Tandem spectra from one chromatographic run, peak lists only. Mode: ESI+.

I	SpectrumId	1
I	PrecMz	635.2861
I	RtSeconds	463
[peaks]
489.029;49|490.025;26|507.025;58|508.025;44
535.086;31|592.098;28|599.202;25|617.122;100
618.130;74|619.214;42

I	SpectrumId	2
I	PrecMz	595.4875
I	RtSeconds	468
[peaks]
250.070;11|280.078;21|310.097;33|328.127;100
329.134;17|359.049;12|459.101;19|477.117;44
478.120;11|577.181;55

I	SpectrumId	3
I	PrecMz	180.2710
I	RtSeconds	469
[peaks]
119.969;49|122.927;6|138.022;22|148.102;55
149.997;16|153.039;100|165.021;6

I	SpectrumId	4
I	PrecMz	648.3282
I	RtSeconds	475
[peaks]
333.935;12|334.952;25|350.102;62|351.073;19
361.884;9|362.850;9|364.978;17|391.923;100
392.921;31|489.010;9

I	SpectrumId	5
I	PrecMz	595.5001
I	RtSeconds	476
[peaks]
180.036;30|280.040;48|298.088;76|328.163;58
477.154;56|559.157;31|561.126;36|577.155;100
578.172;34|579.096;43

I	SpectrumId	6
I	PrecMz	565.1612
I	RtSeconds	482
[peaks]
266.079;4|446.987;3|447.203;4|517.167;70
518.178;23|529.165;4|535.177;19|536.127;5
547.156;100|548.096;26

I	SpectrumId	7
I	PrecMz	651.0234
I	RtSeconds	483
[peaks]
277.072;22|290.075;100|291.073;20|320.052;41
354.037;23|392.014;18|392.956;18|523.073;88
559.168;23|589.129;20

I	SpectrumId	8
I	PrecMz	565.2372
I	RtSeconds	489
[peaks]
446.150;6|465.091;6|501.144;6|517.192;27
528.078;6|532.176;11|535.176;13|546.108;22
547.173;100|548.141;35

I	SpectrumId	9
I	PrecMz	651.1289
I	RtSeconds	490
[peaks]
290.085;100|291.092;19|320.144;32|328.111;22
392.969;20|489.089;38|573.125;29|617.122;31
631.163;30|634.171;17

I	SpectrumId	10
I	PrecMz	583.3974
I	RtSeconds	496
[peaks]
280.094;3|298.099;100|299.115;12|316.096;5
429.109;4|447.065;4|465.064;7|547.215;9
565.179;11|566.190;4

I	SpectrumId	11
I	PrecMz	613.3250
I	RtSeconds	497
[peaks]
316.058;7|328.145;100|328.959;14|329.209;14
376.955;7|576.832;7|577.172;34|578.053;9
594.143;7|595.108;23

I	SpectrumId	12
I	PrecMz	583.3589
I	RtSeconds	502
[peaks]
296.112;28|298.078;100|299.052;13|449.091;8
465.069;11|547.131;13|564.144;20|564.919;7
565.139;17|566.227;7

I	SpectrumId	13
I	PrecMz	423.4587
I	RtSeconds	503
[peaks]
243.109;10|265.159;8|283.152;14|295.107;8
317.069;9|353.183;13|387.197;10|404.163;9
405.183;100|406.158;22

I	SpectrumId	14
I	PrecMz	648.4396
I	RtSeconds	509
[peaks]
334.929;19|391.912;100|392.910;28|489.037;68
490.034;17|507.024;18|521.017;17|599.139;18
617.140;23|631.092;19

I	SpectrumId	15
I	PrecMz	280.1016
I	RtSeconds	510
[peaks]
148.017;3|150.076;3|153.039;11|180.035;100
182.019;11|230.084;3|248.094;4|249.030;3
252.091;4|262.186;2

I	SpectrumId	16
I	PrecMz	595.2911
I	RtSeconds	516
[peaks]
180.016;15|261.993;7|279.804;7|280.035;32
281.038;7|298.091;100|299.097;16|430.162;7
576.976;18|577.230;12

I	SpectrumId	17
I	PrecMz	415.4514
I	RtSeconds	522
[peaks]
117.088;4|119.069;100|120.114;11|126.936;3
133.055;15|247.037;12|276.991;14|295.058;27
397.157;12|398.160;3

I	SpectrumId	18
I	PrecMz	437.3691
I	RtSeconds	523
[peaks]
265.165;12|290.043;10|303.059;100|304.028;10
351.043;12|396.902;13|401.261;9|418.143;15
419.256;25|421.227;10

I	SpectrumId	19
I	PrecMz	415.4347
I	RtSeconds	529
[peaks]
119.066;100|120.024;8|127.031;6|133.065;24
202.025;9|277.088;8|295.008;25|296.066;8
396.135;7|397.193;25

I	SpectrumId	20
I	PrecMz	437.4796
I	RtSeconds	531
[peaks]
303.086;63|351.048;62|367.103;36|391.256;36
401.155;46|402.213;41|418.213;36|419.206;100
420.133;62|421.173;72

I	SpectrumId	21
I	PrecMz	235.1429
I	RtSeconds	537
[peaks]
131.006;13|158.061;14|159.021;15|165.010;15
173.065;52|175.977;20|189.012;100|191.105;62
193.089;38|216.997;27

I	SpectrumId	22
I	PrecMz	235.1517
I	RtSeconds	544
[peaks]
121.043;11|131.070;13|159.097;16|163.087;12
173.066;30|176.080;14|189.032;100|191.063;86
193.006;21|217.041;56

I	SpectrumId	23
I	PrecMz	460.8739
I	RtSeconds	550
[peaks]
207.065;12|283.076;7|285.145;6|383.295;6
425.263;42|426.269;14|441.244;23|442.196;5
443.232;100|444.222;32

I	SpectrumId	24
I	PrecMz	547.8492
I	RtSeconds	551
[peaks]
298.045;10|468.135;100|469.137;29|486.129;10
504.127;7|512.094;76|513.090;25|514.105;8
529.144;8|530.077;26

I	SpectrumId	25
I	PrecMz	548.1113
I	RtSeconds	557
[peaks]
429.074;23|430.056;22|468.097;100|469.182;43
512.129;83|513.172;41|514.128;26|529.148;70
530.163;22|531.133;38

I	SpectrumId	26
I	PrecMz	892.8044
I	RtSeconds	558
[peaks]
730.255;100|731.301;10|738.259;7|756.236;20
774.266;17|838.385;10|856.341;32|857.329;7
874.310;28|875.234;10

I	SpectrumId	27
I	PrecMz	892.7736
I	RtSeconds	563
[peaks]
328.128;14|730.222;100|738.249;15|756.117;11
774.260;20|789.962;9|838.330;25|856.319;49
872.303;18|874.304;66

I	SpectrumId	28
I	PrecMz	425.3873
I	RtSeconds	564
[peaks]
211.082;51|269.157;100|283.087;30|285.112;17
337.153;30|389.227;30|406.253;27|407.213;90
408.261;19|409.179;13

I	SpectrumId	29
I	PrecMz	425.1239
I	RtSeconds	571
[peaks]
199.098;30|211.121;19|227.098;43|269.154;23
285.133;22|387.291;29|405.232;100|406.257;32
407.228;56|408.257;20

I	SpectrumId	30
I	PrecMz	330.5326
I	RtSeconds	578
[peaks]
170.928;5|200.960;14|224.897;19|294.251;81
295.286;14|296.148;7|300.147;6|312.235;100
313.237;28|320.991;6

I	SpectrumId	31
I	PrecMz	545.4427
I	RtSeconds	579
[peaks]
429.022;22|459.003;12|469.995;22|471.033;100
472.029;30|487.006;23|501.019;13|502.015;61
503.073;29|529.015;8

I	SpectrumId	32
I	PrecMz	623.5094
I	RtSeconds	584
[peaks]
369.114;45|423.150;100|424.152;55|441.163;22
477.161;55|495.175;43|551.108;77|552.147;26
569.131;81|570.180;19

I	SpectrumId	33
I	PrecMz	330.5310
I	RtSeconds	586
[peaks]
157.032;43|163.050;48|187.032;76|201.024;100
215.102;90|243.024;55|294.271;57|303.114;49
306.955;85|312.094;86

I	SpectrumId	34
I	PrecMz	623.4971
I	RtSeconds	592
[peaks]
275.140;16|293.206;43|423.158;24|522.144;18
551.190;14|586.064;15|604.139;38|605.181;24
606.183;32|621.359;100

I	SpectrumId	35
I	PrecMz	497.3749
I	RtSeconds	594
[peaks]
322.063;35|323.025;36|341.027;19|367.951;18
371.164;100|372.154;22|385.056;21|478.203;33
479.155;36|480.159;29

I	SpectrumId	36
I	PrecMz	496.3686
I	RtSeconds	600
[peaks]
184.014;4|296.094;100|297.083;14|314.080;15
315.200;3

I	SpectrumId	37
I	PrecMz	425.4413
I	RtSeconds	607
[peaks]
209.088;45|243.106;40|244.132;54|245.114;37
267.116;100|285.131;53|389.242;80|390.268;20
406.266;38|407.253;46

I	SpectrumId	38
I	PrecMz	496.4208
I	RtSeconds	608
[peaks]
296.084;100|297.062;14|314.094;9|480.346;28

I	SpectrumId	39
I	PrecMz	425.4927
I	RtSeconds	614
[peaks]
209.137;56|243.135;36|244.112;100|245.118;55
267.096;71|285.167;62|406.206;55|407.214;78
408.242;27|409.210;53

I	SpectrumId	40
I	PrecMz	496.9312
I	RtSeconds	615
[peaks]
184.050;7|236.078;8|296.061;72|297.005;11
314.090;6|477.336;3|478.303;19|479.225;10
480.281;100|481.325;6

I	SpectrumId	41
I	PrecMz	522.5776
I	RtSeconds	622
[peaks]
184.008;100|185.004;8|325.951;4|357.998;7
424.966;3|462.148;2|478.043;4|504.280;77
505.254;19|506.964;5

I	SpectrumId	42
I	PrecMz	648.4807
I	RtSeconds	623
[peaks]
335.163;100|336.131;59|337.091;11|351.044;7
364.876;5|391.884;9|457.866;4|537.084;4
618.294;3|630.154;4

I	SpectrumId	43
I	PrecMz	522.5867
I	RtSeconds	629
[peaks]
177.048;4|184.030;39|462.960;4|479.042;6
503.146;5|504.279;100|505.262;35|506.980;63
507.970;15|509.017;5

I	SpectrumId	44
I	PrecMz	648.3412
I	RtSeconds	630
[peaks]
333.207;6|334.111;7|335.190;100|336.105;47
337.107;6|391.927;12|441.210;8|628.193;3
629.155;4|630.197;4

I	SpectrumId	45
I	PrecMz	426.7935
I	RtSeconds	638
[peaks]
281.104;28|309.258;21|319.150;25|337.143;15
363.195;19|389.228;84|390.233;26|407.225;100
408.205;26|409.270;40

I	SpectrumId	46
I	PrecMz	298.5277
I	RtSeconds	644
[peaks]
133.077;8|148.948;13|160.178;9|164.964;7
165.991;17|179.976;46|252.022;9|280.093;100
280.757;15|281.063;24

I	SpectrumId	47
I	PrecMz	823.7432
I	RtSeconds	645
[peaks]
423.124;25|477.171;32|551.193;22|569.138;40
623.178;100|677.216;37|751.247;34|752.226;24
769.211;41|770.242;19

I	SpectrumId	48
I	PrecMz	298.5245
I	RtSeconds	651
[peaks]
153.070;3|180.022;48|180.936;3|182.073;3
183.122;45|184.110;5|261.198;4|279.183;54
280.016;100|281.092;3

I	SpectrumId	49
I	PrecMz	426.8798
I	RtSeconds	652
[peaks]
123.133;14|261.128;23|267.112;15|271.134;21
283.143;25|285.156;23|287.173;30|339.178;37
409.252;100|410.214;26

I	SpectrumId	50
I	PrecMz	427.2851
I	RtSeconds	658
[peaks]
261.120;21|269.116;16|283.054;20|285.137;22
287.142;21|339.183;38|369.254;80|370.222;29
409.204;100|410.247;26

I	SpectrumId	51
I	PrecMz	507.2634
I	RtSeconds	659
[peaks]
170.992;21|215.081;13|243.087;36|287.097;20
349.176;10|381.083;100|382.134;20|421.174;63
422.118;25|488.145;9

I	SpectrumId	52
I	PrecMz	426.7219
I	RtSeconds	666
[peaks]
189.110;22|201.054;11|267.147;11|283.146;32
285.137;100|286.157;21|324.264;13|337.161;20
407.257;59|408.257;15

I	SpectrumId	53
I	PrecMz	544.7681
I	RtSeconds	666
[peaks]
175.101;9|377.255;100|378.286;29|393.257;27
403.160;10|411.327;26|516.117;8|525.146;8
528.447;7|529.238;12

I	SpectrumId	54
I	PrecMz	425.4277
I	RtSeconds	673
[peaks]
189.034;18|201.077;14|267.140;19|283.180;30
285.116;75|299.114;10|337.125;19|389.172;10
407.265;100|408.248;30

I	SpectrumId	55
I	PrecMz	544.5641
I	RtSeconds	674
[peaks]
320.077;28|377.288;60|411.225;23|463.180;100
464.241;20|465.165;37|516.166;19|526.171;31
527.108;27|529.265;28

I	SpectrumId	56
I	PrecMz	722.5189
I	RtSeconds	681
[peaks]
318.097;25|425.186;16|639.336;18|668.319;29
673.289;16|686.352;29|691.264;15|702.333;20
704.336;100|705.313;47

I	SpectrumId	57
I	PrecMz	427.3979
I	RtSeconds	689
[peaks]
285.159;32|301.176;25|303.183;42|311.270;47
327.197;26|391.180;24|407.269;34|408.265;30
409.277;100|410.245;30

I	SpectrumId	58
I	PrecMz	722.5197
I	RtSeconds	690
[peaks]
549.225;19|639.271;21|657.299;18|668.313;23
673.339;21|686.281;28|702.265;36|703.386;33
704.335;100|705.329;40

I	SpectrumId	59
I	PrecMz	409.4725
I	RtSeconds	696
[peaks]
195.117;12|213.099;34|251.169;18|265.153;12
267.143;100|268.146;21|295.138;15|309.156;50
321.185;36|391.260;27

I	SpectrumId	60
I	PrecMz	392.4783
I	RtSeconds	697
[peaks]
172.115;29|263.078;37|267.151;100|268.135;46
303.163;46|307.148;58|321.158;65|322.191;30
333.191;34|373.280;32

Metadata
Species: Fungi
Acquired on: amaZon X
Preparation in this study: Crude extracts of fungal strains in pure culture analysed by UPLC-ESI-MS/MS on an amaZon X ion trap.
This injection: setting: root endosphere isolate; method: UPLC-ESI-MS/MS, amaZon X; material: crude extract of pure fungal culture
Data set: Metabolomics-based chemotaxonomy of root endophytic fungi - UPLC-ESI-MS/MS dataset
